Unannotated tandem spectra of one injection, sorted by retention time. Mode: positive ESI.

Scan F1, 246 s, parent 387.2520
mass=130.078, height=11
mass=133.101, height=14
mass=137.096, height=11
mass=159.115, height=15
mass=243.133, height=11
mass=244.143, height=11
mass=245.153, height=18
mass=309.259, height=15
mass=351.231, height=26
mass=352.229, height=11
mass=355.261, height=16
mass=367.224, height=17
mass=369.241, height=100
mass=370.246, height=27

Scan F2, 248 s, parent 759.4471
mass=121.063, height=9
mass=147.080, height=10
mass=173.095, height=6
mass=225.125, height=10
mass=253.157, height=7
mass=265.159, height=7
mass=293.188, height=12
mass=311.200, height=20
mass=339.195, height=76
mass=340.199, height=24
mass=355.244, height=7
mass=357.206, height=100
mass=358.208, height=36
mass=403.246, height=18

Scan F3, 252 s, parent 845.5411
mass=155.068, height=9
mass=231.133, height=6
mass=341.248, height=25
mass=351.231, height=9
mass=359.259, height=14
mass=369.241, height=26
mass=387.253, height=23
mass=388.260, height=10
mass=405.269, height=23
mass=406.268, height=10
mass=423.275, height=100
mass=424.285, height=21
mass=445.257, height=53
mass=446.253, height=12

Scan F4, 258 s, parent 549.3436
mass=89.060, height=5
mass=198.110, height=5
mass=227.150, height=6
mass=285.163, height=11
mass=299.172, height=72
mass=300.182, height=87
mass=301.186, height=25
mass=403.202, height=5
mass=424.255, height=12
mass=425.267, height=20
mass=426.270, height=16
mass=547.328, height=21
mass=547.374, height=5
mass=549.346, height=100

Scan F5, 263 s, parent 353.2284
mass=149.907, height=6
mass=172.108, height=5
mass=180.104, height=5
mass=191.113, height=6
mass=209.131, height=5
mass=210.068, height=5
mass=254.152, height=5
mass=265.177, height=6
mass=306.136, height=5
mass=311.162, height=6
mass=327.353, height=7
mass=335.235, height=8
mass=337.247, height=5
mass=353.231, height=100

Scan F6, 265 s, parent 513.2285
mass=131.073, height=16
mass=132.080, height=11
mass=145.098, height=11
mass=173.132, height=10
mass=191.146, height=11
mass=283.189, height=11
mass=333.165, height=10
mass=339.189, height=9
mass=341.189, height=10
mass=453.213, height=17
mass=497.341, height=18
mass=511.225, height=10
mass=511.265, height=11
mass=513.232, height=100

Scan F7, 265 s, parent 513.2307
mass=131.077, height=11
mass=168.105, height=12
mass=191.142, height=34
mass=314.222, height=14
mass=380.667, height=12
mass=398.132, height=11
mass=449.673, height=12
mass=452.944, height=12
mass=453.204, height=28
mass=475.309, height=14
mass=493.342, height=11
mass=511.246, height=21
mass=511.292, height=13
mass=513.230, height=100

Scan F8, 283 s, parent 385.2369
mass=121.064, height=98
mass=135.077, height=15
mass=147.080, height=56
mass=147.117, height=15
mass=173.095, height=94
mass=174.096, height=16
mass=187.111, height=23
mass=235.169, height=21
mass=351.234, height=20
mass=367.224, height=21
mass=369.241, height=100
mass=383.171, height=33
mass=383.209, height=21
mass=385.239, height=69

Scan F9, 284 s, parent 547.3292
mass=89.060, height=9
mass=191.115, height=9
mass=255.150, height=18
mass=329.685, height=9
mass=347.200, height=10
mass=370.218, height=13
mass=418.354, height=8
mass=421.240, height=8
mass=422.239, height=64
mass=423.244, height=21
mass=465.222, height=11
mass=545.217, height=13
mass=545.315, height=19
mass=547.330, height=100

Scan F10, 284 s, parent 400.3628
mass=257.209, height=1
mass=356.999, height=1
mass=398.226, height=1
mass=398.341, height=17
mass=400.357, height=100

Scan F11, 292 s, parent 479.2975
mass=121.101, height=4
mass=133.106, height=5
mass=159.106, height=4
mass=177.133, height=4
mass=179.115, height=3
mass=222.198, height=3
mass=361.156, height=7
mass=361.197, height=4
mass=362.292, height=4
mass=421.178, height=10
mass=443.235, height=4
mass=445.317, height=4
mass=458.320, height=5
mass=479.299, height=100

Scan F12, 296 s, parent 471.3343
mass=133.085, height=5
mass=171.136, height=100
mass=172.142, height=12
mass=173.138, height=3
mass=175.142, height=3
mass=177.115, height=3
mass=298.270, height=3
mass=393.206, height=3
mass=409.314, height=4
mass=453.304, height=17
mass=455.227, height=3
mass=455.316, height=4
mass=469.201, height=12
mass=469.287, height=3

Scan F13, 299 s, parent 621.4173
mass=245.935, height=14
mass=247.934, height=19
mass=269.935, height=14
mass=288.930, height=12
mass=309.950, height=12
mass=331.954, height=17
mass=393.970, height=18
mass=413.976, height=14
mass=455.984, height=16
mass=475.995, height=23
mass=477.989, height=21
mass=540.004, height=45
mass=558.017, height=23
mass=621.419, height=100

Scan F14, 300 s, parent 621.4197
mass=243.939, height=14
mass=245.936, height=21
mass=246.921, height=14
mass=247.932, height=18
mass=269.935, height=13
mass=289.943, height=16
mass=331.950, height=14
mass=393.970, height=23
mass=455.987, height=14
mass=475.995, height=19
mass=477.988, height=22
mass=540.006, height=46
mass=558.016, height=23
mass=621.419, height=100

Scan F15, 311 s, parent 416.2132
mass=107.088, height=2
mass=119.085, height=100
mass=120.089, height=9
mass=129.053, height=2
mass=135.079, height=15
mass=147.063, height=3
mass=416.210, height=4

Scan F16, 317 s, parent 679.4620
mass=145.101, height=1
mass=257.190, height=2
mass=259.167, height=1
mass=335.164, height=1
mass=347.229, height=1
mass=357.164, height=1
mass=387.153, height=1
mass=557.300, height=1
mass=559.276, height=1
mass=656.523, height=1
mass=676.523, height=1
mass=676.935, height=1
mass=677.415, height=1
mass=679.461, height=100

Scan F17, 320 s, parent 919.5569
mass=120.079, height=6
mass=125.096, height=8
mass=210.185, height=20
mass=228.197, height=11
mass=238.179, height=13
mass=245.162, height=6
mass=256.190, height=5
mass=291.172, height=4
mass=313.211, height=5
mass=432.287, height=30
mass=433.284, height=6
mass=460.280, height=100
mass=461.284, height=33
mass=462.284, height=4

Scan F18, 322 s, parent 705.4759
mass=175.146, height=4
mass=215.180, height=4
mass=247.166, height=4
mass=285.215, height=4
mass=321.257, height=4
mass=337.250, height=12
mass=339.266, height=6
mass=355.263, height=23
mass=356.263, height=5
mass=357.278, height=100
mass=358.282, height=23
mass=373.273, height=24
mass=374.275, height=9
mass=375.283, height=5

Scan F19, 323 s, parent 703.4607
mass=183.115, height=9
mass=213.163, height=8
mass=225.166, height=13
mass=319.239, height=8
mass=337.250, height=31
mass=339.266, height=11
mass=355.262, height=100
mass=356.269, height=26
mass=357.279, height=83
mass=358.281, height=20
mass=359.282, height=8
mass=373.274, height=88
mass=374.274, height=17
mass=392.325, height=8

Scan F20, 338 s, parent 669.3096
mass=199.171, height=10
mass=287.200, height=19
mass=427.250, height=9
mass=429.225, height=14
mass=487.265, height=9
mass=489.233, height=8
mass=547.284, height=10
mass=549.266, height=14
mass=607.304, height=27
mass=608.321, height=10
mass=609.296, height=30
mass=610.288, height=8
mass=667.332, height=100
mass=669.311, height=94

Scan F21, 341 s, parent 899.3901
mass=131.083, height=13
mass=159.079, height=12
mass=277.208, height=11
mass=313.271, height=10
mass=337.216, height=18
mass=439.224, height=11
mass=659.314, height=9
mass=719.335, height=10
mass=779.346, height=17
mass=838.403, height=11
mass=839.357, height=23
mass=839.409, height=13
mass=897.411, height=51
mass=899.393, height=100

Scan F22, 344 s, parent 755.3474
mass=197.127, height=6
mass=199.145, height=10
mass=253.197, height=15
mass=395.217, height=7
mass=455.238, height=10
mass=574.325, height=7
mass=633.326, height=7
mass=635.307, height=12
mass=636.310, height=6
mass=693.350, height=18
mass=695.329, height=18
mass=696.331, height=13
mass=753.366, height=87
mass=755.348, height=100

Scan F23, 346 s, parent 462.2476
mass=149.095, height=29
mass=159.115, height=8
mass=161.131, height=14
mass=165.090, height=11
mass=172.062, height=41
mass=187.141, height=8
mass=217.194, height=100
mass=218.065, height=79
mass=218.196, height=15
mass=245.188, height=63
mass=246.197, height=18
mass=419.184, height=9
mass=445.327, height=7
mass=446.294, height=8

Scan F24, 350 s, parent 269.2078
mass=81.071, height=6
mass=83.083, height=7
mass=97.099, height=8
mass=101.057, height=6
mass=111.114, height=12
mass=113.059, height=7
mass=135.115, height=5
mass=149.099, height=7
mass=151.149, height=16
mass=163.148, height=11
mass=191.177, height=6
mass=233.236, height=7
mass=251.239, height=6
mass=269.207, height=100

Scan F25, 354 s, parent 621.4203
mass=245.936, height=26
mass=246.920, height=12
mass=247.932, height=16
mass=269.936, height=18
mass=289.942, height=16
mass=331.953, height=21
mass=351.959, height=15
mass=393.969, height=19
mass=413.976, height=13
mass=455.987, height=15
mass=477.987, height=17
mass=540.004, height=58
mass=558.015, height=17
mass=621.421, height=100

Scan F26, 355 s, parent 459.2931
mass=95.088, height=6
mass=159.113, height=7
mass=175.144, height=4
mass=191.135, height=3
mass=243.167, height=4
mass=296.012, height=4
mass=330.253, height=4
mass=401.284, height=6
mass=411.324, height=7
mass=412.329, height=6
mass=415.178, height=3
mass=433.191, height=4
mass=457.330, height=27
mass=459.292, height=100

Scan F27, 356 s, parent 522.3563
mass=147.118, height=18
mass=175.146, height=19
mass=177.113, height=16
mass=184.072, height=100
mass=201.163, height=15
mass=203.178, height=54
mass=263.200, height=22
mass=403.247, height=35
mass=405.224, height=21
mass=443.269, height=22
mass=463.267, height=44
mass=464.277, height=17
mass=465.245, height=40
mass=522.360, height=59

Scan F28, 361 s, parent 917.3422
mass=145.095, height=5
mass=149.026, height=5
mass=171.117, height=5
mass=193.049, height=19
mass=219.067, height=5
mass=385.089, height=5
mass=386.089, height=6
mass=557.314, height=5
mass=577.134, height=100
mass=578.139, height=40
mass=579.134, height=11
mass=857.407, height=7
mass=857.454, height=6
mass=913.436, height=6

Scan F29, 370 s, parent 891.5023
mass=198.076, height=5
mass=200.055, height=4
mass=202.071, height=5
mass=203.179, height=12
mass=244.081, height=5
mass=246.060, height=5
mass=350.159, height=3
mass=358.164, height=4
mass=376.176, height=3
mass=428.243, height=34
mass=429.245, height=9
mass=446.253, height=100
mass=447.257, height=29
mass=448.257, height=4

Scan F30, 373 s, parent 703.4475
mass=89.059, height=21
mass=133.085, height=30
mass=177.112, height=16
mass=221.139, height=9
mass=227.200, height=100
mass=228.202, height=16
mass=247.206, height=9
mass=291.231, height=11
mass=685.472, height=12
mass=694.434, height=5
mass=700.467, height=15
mass=700.970, height=15
mass=701.468, height=7
mass=703.451, height=45

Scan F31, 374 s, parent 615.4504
mass=89.060, height=15
mass=121.063, height=5
mass=133.085, height=25
mass=177.111, height=16
mass=221.138, height=12
mass=227.199, height=100
mass=228.203, height=15
mass=247.205, height=6
mass=291.231, height=9
mass=597.422, height=19
mass=598.422, height=8
mass=606.380, height=9
mass=612.414, height=7
mass=615.450, height=19

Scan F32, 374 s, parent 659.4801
mass=89.060, height=14
mass=121.063, height=5
mass=133.084, height=21
mass=177.111, height=12
mass=221.137, height=6
mass=227.200, height=100
mass=228.204, height=15
mass=291.230, height=6
mass=641.447, height=11
mass=642.450, height=5
mass=650.407, height=4
mass=656.443, height=8
mass=656.941, height=6
mass=659.475, height=18

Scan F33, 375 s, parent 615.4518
mass=89.060, height=14
mass=133.085, height=20
mass=177.111, height=13
mass=199.125, height=4
mass=221.138, height=8
mass=227.200, height=100
mass=228.203, height=13
mass=291.231, height=6
mass=597.421, height=22
mass=598.422, height=7
mass=606.379, height=8
mass=606.882, height=5
mass=612.412, height=8
mass=615.449, height=22

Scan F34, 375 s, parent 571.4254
mass=85.101, height=2
mass=89.060, height=11
mass=121.065, height=3
mass=133.085, height=12
mass=177.111, height=8
mass=221.137, height=3
mass=227.200, height=100
mass=228.204, height=13
mass=247.203, height=3
mass=291.230, height=3
mass=553.394, height=15
mass=554.398, height=6
mass=562.858, height=4
mass=571.424, height=10

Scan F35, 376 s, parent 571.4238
mass=89.060, height=11
mass=121.065, height=3
mass=133.085, height=12
mass=177.112, height=9
mass=221.139, height=5
mass=227.200, height=100
mass=228.203, height=13
mass=247.205, height=3
mass=291.233, height=3
mass=553.396, height=18
mass=554.398, height=4
mass=562.353, height=5
mass=562.854, height=4
mass=571.424, height=11

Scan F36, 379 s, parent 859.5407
mass=89.058, height=3
mass=133.084, height=3
mass=175.095, height=1
mass=177.110, height=1
mass=199.093, height=1
mass=773.432, height=2
mass=774.421, height=1
mass=855.447, height=1
mass=855.583, height=6
mass=856.435, height=1
mass=856.522, height=1
mass=856.602, height=4
mass=857.594, height=1
mass=859.541, height=100

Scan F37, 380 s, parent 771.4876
mass=89.061, height=2
mass=133.085, height=2
mass=177.109, height=1
mass=419.228, height=1
mass=685.380, height=3
mass=686.382, height=1
mass=750.512, height=1
mass=767.533, height=6
mass=768.538, height=4
mass=768.987, height=1
mass=769.432, height=1
mass=769.483, height=1
mass=769.546, height=1
mass=771.489, height=100

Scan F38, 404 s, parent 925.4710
mass=133.085, height=7
mass=565.349, height=9
mass=625.380, height=11
mass=683.409, height=6
mass=685.395, height=16
mass=745.417, height=13
mass=805.431, height=7
mass=863.475, height=10
mass=865.458, height=25
mass=866.460, height=10
mass=921.489, height=7
mass=922.498, height=7
mass=923.496, height=42
mass=925.480, height=100

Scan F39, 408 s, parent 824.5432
mass=89.061, height=3
mass=97.096, height=3
mass=133.087, height=6
mass=135.116, height=3
mass=147.118, height=3
mass=255.230, height=4
mass=256.235, height=5
mass=257.236, height=3
mass=595.327, height=3
mass=643.355, height=3
mass=763.364, height=3
mass=763.404, height=5
mass=821.506, height=11
mass=824.542, height=100

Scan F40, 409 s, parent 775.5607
mass=89.061, height=3
mass=133.085, height=20
mass=221.135, height=2
mass=255.230, height=100
mass=256.234, height=12
mass=257.224, height=2
mass=757.531, height=8
mass=758.535, height=3
mass=772.508, height=4
mass=773.038, height=3
mass=775.558, height=23

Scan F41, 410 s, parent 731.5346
mass=89.058, height=6
mass=133.086, height=10
mass=177.109, height=3
mass=255.231, height=100
mass=256.234, height=16
mass=311.271, height=5
mass=491.347, height=3
mass=507.278, height=5
mass=551.357, height=4
mass=609.405, height=4
mass=611.377, height=5
mass=671.403, height=3
mass=713.503, height=9
mass=731.535, height=25

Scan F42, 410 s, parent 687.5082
mass=89.060, height=5
mass=133.086, height=9
mass=147.117, height=2
mass=177.112, height=4
mass=255.230, height=100
mass=256.234, height=23
mass=463.252, height=3
mass=669.479, height=12
mass=670.488, height=4
mass=687.511, height=23

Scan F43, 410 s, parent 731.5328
mass=89.060, height=5
mass=133.085, height=7
mass=255.231, height=100
mass=256.235, height=21
mass=311.273, height=9
mass=377.264, height=36
mass=378.270, height=8
mass=431.314, height=6
mass=491.333, height=5
mass=551.357, height=5
mass=611.385, height=5
mass=671.399, height=8
mass=713.498, height=7
mass=731.535, height=19

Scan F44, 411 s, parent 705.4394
mass=133.084, height=4
mass=133.101, height=4
mass=256.236, height=6
mass=283.240, height=5
mass=287.198, height=4
mass=291.236, height=4
mass=561.498, height=5
mass=587.335, height=6
mass=647.425, height=6
mass=678.423, height=3
mass=702.459, height=6
mass=702.526, height=7
mass=703.486, height=4
mass=705.441, height=100

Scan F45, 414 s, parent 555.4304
mass=89.060, height=3
mass=177.113, height=3
mass=255.231, height=100
mass=256.234, height=17
mass=537.399, height=18
mass=538.406, height=5
mass=552.276, height=2
mass=553.280, height=3
mass=553.330, height=8
mass=555.428, height=6

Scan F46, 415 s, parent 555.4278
mass=89.059, height=4
mass=133.084, height=3
mass=255.231, height=100
mass=256.234, height=18
mass=257.236, height=3
mass=433.298, height=2
mass=537.400, height=14
mass=538.404, height=7
mass=552.275, height=7
mass=553.333, height=17
mass=555.434, height=6

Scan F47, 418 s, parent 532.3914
mass=115.073, height=11
mass=117.090, height=100
mass=133.087, height=7
mass=146.112, height=20
mass=175.132, height=58
mass=204.158, height=12
mass=233.172, height=12
mass=291.207, height=9
mass=291.232, height=7
mass=387.202, height=8
mass=513.381, height=7
mass=529.335, height=17
mass=530.345, height=17
mass=532.386, height=8

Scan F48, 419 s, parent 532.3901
mass=87.042, height=8
mass=101.095, height=12
mass=117.090, height=100
mass=118.092, height=14
mass=146.111, height=8
mass=150.102, height=6
mass=175.133, height=56
mass=204.154, height=14
mass=233.177, height=29
mass=309.237, height=6
mass=371.200, height=9
mass=372.205, height=7
mass=529.342, height=11
mass=530.331, height=11

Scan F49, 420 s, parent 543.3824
mass=81.032, height=23
mass=99.079, height=15
mass=117.090, height=100
mass=133.085, height=11
mass=142.023, height=13
mass=173.133, height=16
mass=175.132, height=48
mass=186.122, height=26
mass=233.174, height=35
mass=234.185, height=13
mass=354.213, height=11
mass=411.303, height=19
mass=541.322, height=11
mass=541.809, height=15

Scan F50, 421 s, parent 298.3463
mass=83.089, height=2
mass=97.103, height=5
mass=107.083, height=2
mass=109.042, height=2
mass=117.946, height=3
mass=156.178, height=2
mass=158.193, height=4
mass=186.220, height=7
mass=256.264, height=12
mass=257.265, height=2
mass=258.278, height=3
mass=261.257, height=2
mass=274.999, height=3
mass=298.348, height=100

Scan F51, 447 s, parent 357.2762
mass=123.115, height=11
mass=125.144, height=6
mass=170.105, height=6
mass=173.128, height=6
mass=175.150, height=6
mass=181.120, height=5
mass=211.148, height=6
mass=221.158, height=8
mass=229.160, height=11
mass=247.175, height=11
mass=262.190, height=6
mass=275.200, height=6
mass=296.289, height=7
mass=357.280, height=100

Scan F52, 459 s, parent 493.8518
mass=84.081, height=78
mass=89.062, height=84
mass=133.083, height=100
mass=155.009, height=48
mass=177.111, height=76
mass=271.193, height=48
mass=279.269, height=54
mass=315.305, height=67
mass=373.209, height=75
mass=373.714, height=53
mass=376.291, height=71
mass=474.393, height=51
mass=485.839, height=92
mass=491.329, height=53

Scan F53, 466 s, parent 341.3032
mass=91.056, height=9
mass=97.099, height=8
mass=111.116, height=7
mass=120.096, height=7
mass=123.118, height=7
mass=171.117, height=16
mass=216.079, height=9
mass=269.310, height=6
mass=281.288, height=7
mass=324.332, height=7
mass=325.212, height=7
mass=339.323, height=13
mass=339.361, height=10
mass=341.306, height=100

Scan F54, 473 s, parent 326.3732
mass=83.088, height=4
mass=95.086, height=2
mass=112.123, height=4
mass=121.099, height=2
mass=133.082, height=3
mass=186.217, height=8
mass=267.289, height=4
mass=283.325, height=3
mass=284.287, height=2
mass=310.305, height=4
mass=324.324, height=11
mass=324.365, height=2
mass=326.378, height=100

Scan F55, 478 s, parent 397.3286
mass=81.072, height=8
mass=123.115, height=6
mass=137.132, height=13
mass=187.148, height=8
mass=199.145, height=10
mass=200.148, height=8
mass=219.178, height=5
mass=271.210, height=7
mass=293.231, height=15
mass=308.254, height=11
mass=377.318, height=8
mass=395.337, height=14
mass=395.362, height=10
mass=397.326, height=100

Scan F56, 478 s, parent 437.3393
mass=98.983, height=100
mass=100.989, height=4
mass=116.992, height=10
mass=127.049, height=5
mass=135.118, height=2
mass=155.088, height=4
mass=173.089, height=5
mass=221.217, height=2
mass=239.156, height=4
mass=282.220, height=4
mass=372.356, height=3
mass=377.356, height=3
mass=403.345, height=3
mass=435.027, height=4

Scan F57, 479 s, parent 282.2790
mass=83.086, height=16
mass=84.082, height=9
mass=95.084, height=7
mass=96.089, height=10
mass=97.096, height=18
mass=124.108, height=8
mass=126.065, height=7
mass=144.078, height=9
mass=149.132, height=7
mass=214.218, height=10
mass=264.268, height=13
mass=280.225, height=10
mass=280.766, height=10
mass=282.281, height=100

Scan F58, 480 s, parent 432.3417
mass=81.068, height=8
mass=98.984, height=26
mass=120.080, height=64
mass=121.088, height=9
mass=133.107, height=8
mass=166.047, height=34
mass=166.085, height=100
mass=167.086, height=10
mass=283.267, height=12
mass=311.289, height=17
mass=312.296, height=8
mass=429.338, height=7
mass=430.344, height=22
mass=432.348, height=29

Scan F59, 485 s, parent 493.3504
mass=83.086, height=100
mass=84.085, height=75
mass=87.045, height=60
mass=93.069, height=67
mass=95.091, height=64
mass=172.114, height=64
mass=215.137, height=56
mass=241.197, height=67
mass=283.262, height=75
mass=374.316, height=64
mass=378.275, height=69
mass=434.342, height=93
mass=491.365, height=62
mass=491.438, height=98

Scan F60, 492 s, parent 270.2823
mass=156.014, height=100
mass=200.113, height=75
mass=213.100, height=75
mass=230.138, height=75
mass=252.266, height=82

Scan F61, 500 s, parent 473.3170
mass=83.088, height=4
mass=147.115, height=3
mass=173.035, height=6
mass=249.067, height=56
mass=250.072, height=6
mass=305.131, height=58
mass=306.134, height=11
mass=361.193, height=92
mass=362.196, height=25
mass=363.195, height=3
mass=417.254, height=61
mass=418.259, height=16
mass=471.329, height=6
mass=473.319, height=100

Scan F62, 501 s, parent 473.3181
mass=109.102, height=2
mass=249.067, height=41
mass=250.071, height=7
mass=305.129, height=45
mass=306.131, height=7
mass=361.192, height=100
mass=362.197, height=21
mass=363.200, height=4
mass=417.254, height=45
mass=418.257, height=14
mass=419.263, height=3
mass=471.338, height=2
mass=473.319, height=85

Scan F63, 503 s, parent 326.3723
mass=97.101, height=2
mass=116.066, height=4
mass=137.144, height=5
mass=156.139, height=3
mass=159.121, height=4
mass=177.115, height=3
mass=184.208, height=7
mass=186.219, height=17
mass=187.225, height=2
mass=241.208, height=3
mass=284.295, height=100
mass=285.300, height=24
mass=286.303, height=11
mass=324.326, height=29

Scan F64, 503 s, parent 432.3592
mass=98.985, height=46
mass=109.103, height=4
mass=135.080, height=4
mass=151.074, height=14
mass=152.080, height=13
mass=163.113, height=6
mass=164.082, height=30
mass=165.088, height=18
mass=189.088, height=9
mass=191.106, height=100
mass=192.110, height=15
mass=414.350, height=7
mass=430.382, height=6
mass=432.360, height=63

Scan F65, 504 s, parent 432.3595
mass=98.984, height=20
mass=135.082, height=4
mass=151.074, height=8
mass=152.082, height=14
mass=164.082, height=31
mass=165.087, height=5
mass=176.082, height=3
mass=189.092, height=10
mass=190.096, height=3
mass=191.106, height=100
mass=192.110, height=13
mass=414.343, height=9
mass=415.352, height=5
mass=432.358, height=84

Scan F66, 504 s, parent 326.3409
mass=109.100, height=3
mass=145.101, height=2
mass=184.203, height=1
mass=186.221, height=7
mass=187.224, height=7
mass=204.053, height=2
mass=215.175, height=2
mass=220.125, height=2
mass=269.136, height=2
mass=283.163, height=1
mass=284.291, height=14
mass=285.292, height=2
mass=324.342, height=4
mass=326.343, height=100

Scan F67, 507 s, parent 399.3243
mass=121.062, height=10
mass=137.135, height=10
mass=145.075, height=11
mass=161.107, height=9
mass=173.080, height=10
mass=214.030, height=11
mass=225.169, height=12
mass=227.148, height=10
mass=227.181, height=14
mass=234.992, height=11
mass=257.191, height=11
mass=341.273, height=15
mass=381.318, height=9
mass=399.330, height=100

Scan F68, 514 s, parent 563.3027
mass=101.095, height=13
mass=227.198, height=14
mass=282.275, height=16
mass=310.315, height=16
mass=447.216, height=19
mass=449.236, height=13
mass=461.229, height=17
mass=515.316, height=16
mass=543.480, height=12
mass=560.489, height=20
mass=561.328, height=23
mass=561.405, height=14
mass=561.487, height=16
mass=563.305, height=100

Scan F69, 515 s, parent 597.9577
mass=81.031, height=48
mass=101.095, height=20
mass=115.084, height=42
mass=115.110, height=100
mass=117.091, height=19
mass=159.077, height=17
mass=173.152, height=68
mass=175.131, height=29
mass=185.135, height=28
mass=214.151, height=56
mass=231.194, height=25
mass=347.280, height=21
mass=369.319, height=21
mass=595.412, height=21

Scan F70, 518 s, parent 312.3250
mass=128.063, height=8
mass=139.110, height=7
mass=193.160, height=9
mass=225.991, height=9
mass=270.276, height=10
mass=270.312, height=7
mass=305.059, height=11
mass=310.255, height=11
mass=310.303, height=13
mass=312.329, height=100

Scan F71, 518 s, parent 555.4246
mass=107.076, height=4
mass=133.084, height=6
mass=167.151, height=4
mass=214.171, height=5
mass=227.132, height=4
mass=311.286, height=5
mass=437.433, height=4
mass=523.447, height=4
mass=539.449, height=6
mass=552.404, height=8
mass=552.518, height=6
mass=553.299, height=5
mass=553.414, height=7
mass=555.425, height=100

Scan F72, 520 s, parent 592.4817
mass=115.111, height=14
mass=117.052, height=4
mass=117.091, height=15
mass=173.150, height=4
mass=175.132, height=9
mass=199.169, height=77
mass=200.172, height=13
mass=227.200, height=100
mass=228.202, height=20
mass=233.168, height=4
mass=310.311, height=4
mass=334.239, height=4
mass=352.252, height=5
mass=592.476, height=46

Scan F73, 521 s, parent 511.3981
mass=89.060, height=8
mass=142.025, height=5
mass=187.146, height=4
mass=201.205, height=4
mass=227.195, height=6
mass=258.224, height=4
mass=369.347, height=4
mass=394.406, height=4
mass=508.372, height=4
mass=508.575, height=6
mass=509.374, height=5
mass=509.527, height=5
mass=509.575, height=5
mass=511.400, height=100

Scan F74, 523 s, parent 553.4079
mass=117.089, height=2
mass=147.852, height=1
mass=175.134, height=1
mass=185.129, height=1
mass=203.174, height=1
mass=227.198, height=1
mass=228.208, height=1
mass=233.177, height=1
mass=282.278, height=1
mass=312.299, height=1
mass=426.937, height=1
mass=550.635, height=2
mass=551.424, height=1
mass=553.408, height=100

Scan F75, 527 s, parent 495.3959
mass=98.984, height=100
mass=116.996, height=7
mass=145.084, height=2
mass=155.007, height=7
mass=229.054, height=3
mass=267.171, height=12
mass=268.172, height=3
mass=287.276, height=2
mass=435.360, height=16
mass=436.357, height=6
mass=457.343, height=2
mass=493.218, height=2
mass=493.392, height=3
mass=493.558, height=3

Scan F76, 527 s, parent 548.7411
mass=99.079, height=26
mass=108.086, height=33
mass=117.089, height=100
mass=133.092, height=14
mass=146.111, height=39
mass=171.136, height=25
mass=175.133, height=96
mass=199.168, height=20
mass=233.174, height=68
mass=255.235, height=58
mass=256.230, height=12
mass=291.216, height=20
mass=546.371, height=14
mass=546.512, height=12

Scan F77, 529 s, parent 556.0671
mass=99.076, height=25
mass=101.058, height=15
mass=108.086, height=17
mass=117.088, height=69
mass=124.084, height=100
mass=125.091, height=29
mass=157.107, height=18
mass=175.133, height=92
mass=186.125, height=50
mass=215.141, height=28
mass=379.332, height=17
mass=447.290, height=21
mass=553.406, height=79
mass=554.411, height=47

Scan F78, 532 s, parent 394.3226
mass=157.099, height=10
mass=179.088, height=9
mass=195.116, height=21
mass=196.123, height=23
mass=197.133, height=14
mass=209.131, height=24
mass=249.161, height=20
mass=250.168, height=24
mass=251.179, height=100
mass=252.181, height=18
mass=267.176, height=14
mass=375.308, height=15
mass=376.311, height=82
mass=377.309, height=17

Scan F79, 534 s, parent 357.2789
mass=93.071, height=9
mass=95.084, height=10
mass=105.071, height=10
mass=109.099, height=10
mass=145.082, height=9
mass=149.092, height=11
mass=163.158, height=16
mass=195.115, height=10
mass=229.033, height=15
mass=261.197, height=18
mass=275.199, height=10
mass=314.340, height=11
mass=341.247, height=10
mass=357.281, height=100

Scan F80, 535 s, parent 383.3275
mass=81.061, height=5
mass=98.070, height=5
mass=109.066, height=18
mass=131.086, height=6
mass=173.092, height=7
mass=177.125, height=6
mass=287.279, height=9
mass=313.254, height=5
mass=333.369, height=9
mass=338.343, height=6
mass=381.185, height=6
mass=381.226, height=6
mass=381.316, height=23
mass=383.332, height=100

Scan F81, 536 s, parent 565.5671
mass=117.090, height=41
mass=146.110, height=17
mass=175.133, height=21
mass=233.174, height=16
mass=281.294, height=21
mass=282.281, height=100
mass=283.278, height=35
mass=299.302, height=26
mass=309.329, height=14
mass=310.311, height=95
mass=311.318, height=24
mass=327.338, height=42
mass=563.405, height=10
mass=565.568, height=83

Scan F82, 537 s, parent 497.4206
mass=98.983, height=58
mass=116.996, height=14
mass=236.240, height=11
mass=254.246, height=7
mass=264.273, height=6
mass=267.173, height=11
mass=435.359, height=22
mass=457.338, height=15
mass=478.458, height=8
mass=494.564, height=100
mass=495.322, height=4
mass=495.391, height=5
mass=495.567, height=44
mass=497.419, height=31

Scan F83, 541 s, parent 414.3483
mass=81.068, height=5
mass=119.088, height=6
mass=137.056, height=3
mass=147.064, height=4
mass=150.065, height=9
mass=151.074, height=53
mass=153.053, height=4
mass=164.083, height=4
mass=177.087, height=4
mass=191.103, height=11
mass=192.105, height=4
mass=205.120, height=5
mass=412.372, height=9
mass=414.348, height=100

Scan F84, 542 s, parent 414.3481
mass=123.079, height=3
mass=135.080, height=2
mass=150.067, height=9
mass=151.075, height=38
mass=151.149, height=1
mass=152.080, height=4
mass=165.163, height=1
mass=176.087, height=2
mass=177.089, height=3
mass=186.144, height=1
mass=191.106, height=12
mass=205.123, height=2
mass=412.354, height=2
mass=414.348, height=100

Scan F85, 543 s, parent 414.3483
mass=122.069, height=6
mass=123.081, height=6
mass=135.124, height=5
mass=150.064, height=9
mass=151.075, height=69
mass=153.056, height=6
mass=165.093, height=5
mass=177.112, height=4
mass=191.105, height=16
mass=192.110, height=6
mass=205.126, height=5
mass=395.395, height=6
mass=412.367, height=5
mass=414.350, height=100

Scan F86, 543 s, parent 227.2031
mass=100.074, height=8
mass=107.088, height=10
mass=155.969, height=8
mass=166.157, height=6
mass=185.210, height=7
mass=227.202, height=100

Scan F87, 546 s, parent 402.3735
mass=129.006, height=9
mass=138.067, height=8
mass=150.090, height=27
mass=177.096, height=8
mass=204.075, height=7
mass=239.155, height=10
mass=262.216, height=8
mass=300.175, height=10
mass=311.288, height=9
mass=361.322, height=9
mass=399.369, height=10
mass=400.319, height=7
mass=400.357, height=20
mass=402.374, height=100

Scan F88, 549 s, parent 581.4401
mass=118.095, height=1
mass=175.143, height=2
mass=296.257, height=1
mass=299.246, height=1
mass=310.322, height=1
mass=353.225, height=1
mass=563.495, height=1
mass=564.600, height=1
mass=578.414, height=1
mass=579.377, height=1
mass=579.489, height=2
mass=579.547, height=2
mass=579.594, height=1
mass=581.438, height=100

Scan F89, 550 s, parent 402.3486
mass=121.063, height=2
mass=136.051, height=12
mass=137.058, height=30
mass=138.066, height=16
mass=149.059, height=2
mass=150.068, height=4
mass=151.071, height=2
mass=163.075, height=5
mass=177.090, height=25
mass=178.095, height=2
mass=191.106, height=4
mass=206.132, height=2
mass=400.324, height=2
mass=402.348, height=100

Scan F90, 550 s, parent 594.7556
mass=117.090, height=100
mass=175.133, height=44
mass=186.124, height=60
mass=215.146, height=42
mass=233.170, height=25
mass=291.220, height=30
mass=310.307, height=21
mass=331.209, height=15
mass=337.291, height=15
mass=355.291, height=13
mass=389.265, height=12
mass=553.743, height=12
mass=591.416, height=25
mass=591.498, height=15

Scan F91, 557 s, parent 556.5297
mass=95.085, height=3
mass=124.087, height=11
mass=240.270, height=3
mass=252.266, height=10
mass=253.270, height=4
mass=270.277, height=23
mass=271.285, height=7
mass=288.294, height=4
mass=520.506, height=6
mass=521.509, height=4
mass=538.519, height=54
mass=539.521, height=21
mass=540.533, height=5
mass=556.532, height=100

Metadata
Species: Homo sapiens
Instrument: maXis
Study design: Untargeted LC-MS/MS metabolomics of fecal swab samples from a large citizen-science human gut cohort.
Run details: clinical group: unhealthy (not otherwise specified); extract: 90% ethanol, resuspended in 50% methanol; material: feces
Study: AmericanGut3K dataset
Accession: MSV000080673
